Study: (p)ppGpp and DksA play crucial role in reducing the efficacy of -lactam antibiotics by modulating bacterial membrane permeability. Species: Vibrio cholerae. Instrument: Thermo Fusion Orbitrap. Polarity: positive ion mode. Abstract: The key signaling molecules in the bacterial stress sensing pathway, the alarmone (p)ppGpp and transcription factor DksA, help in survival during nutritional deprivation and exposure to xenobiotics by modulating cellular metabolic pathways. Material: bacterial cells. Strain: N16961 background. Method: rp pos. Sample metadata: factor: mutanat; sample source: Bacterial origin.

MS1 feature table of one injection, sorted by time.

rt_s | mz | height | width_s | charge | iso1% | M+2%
173 | 149.0962 | 7.7e3 | 110 | - | - | -
173 | 225.0430 | 6.6e3 | 140 | - | - | -
173 | 143.9590 | 4.2e3 | 9 | - | - | -
173 | 144.1101 | 4.1e3 | 30 | - | - | -
175 | 93.0700 | 1.1e4 | 179 | - | - | -
175 | 183.1014 | 8.6e3 | 11 | - | - | -
175 | 406.1458 | 5.2e3 | 11 | - | - | -
175 | 118.0945 | 4.6e3 | 34 | - | - | -
175 | 252.1887 | 4.1e3 | 34 | - | - | -
175 | 236.2090 | 3.5e3 | 21 | - | - | -
175 | 131.0340 | 3.0e3 | 18 | - | - | -
176 | 141.0910 | 1.2e4 | 30 | - | - | -
176 | 406.3528 | 9.5e3 | 7 | - | - | -
176 | 667.0789 | 7.3e3 | 21 | - | - | -
176 | 166.0944 | 6.5e3 | 89 | - | - | -
176 | 336.5933 | 6.3e3 | 30 | - | - | -
176 | 177.1274 | 4.5e3 | 53 | - | - | -
176 | 107.9505 | 4.3e3 | 37 | - | - | -
176 | 143.9968 | 3.4e3 | 11 | - | - | -
176 | 134.0894 | 3.1e3 | 32 | - | - | -
178 | 167.1067 | 1.2e4 | 35 | - | - | -
178 | 281.0512 | 1.1e4 | 159 | - | - | -
178 | 71.0493 | 8.8e3 | 211 | - | - | -
178 | 193.1206 | 5.1e3 | 35 | - | - | -
178 | 392.3370 | 4.9e3 | 7 | - | - | -
178 | 323.0639 | 4.5e3 | 14 | - | - | -
178 | 237.1838 | 4.4e3 | 48 | - | - | -
178 | 107.0009 | 4.2e3 | 30 | - | - | -
178 | 203.1430 | 3.8e3 | 12 | - | - | -
178 | 302.1720 | 3.8e3 | 12 | - | - | -
178 | 392.1084 | 3.0e3 | 19 | - | - | -
180 | 281.0745 | 3.0e4 | 12 | - | - | -
180 | 157.0472 | 2.8e4 | 11 | - | - | -
180 | 205.1951 | 2.0e4 | 195 | 1 | 22 | -
180 | 224.0670 | 1.5e4 | 149 | - | - | -
180 | 219.0176 | 1.1e4 | 7 | - | - | -
180 | 139.1392 | 5.4e3 | 18 | - | - | -
182 | 390.1110 | 1.8e4 | 138 | - | - | -
182 | 151.0754 | 1.3e4 | 218 | - | - | -
182 | 166.0723 | 1.2e4 | 9 | - | - | -
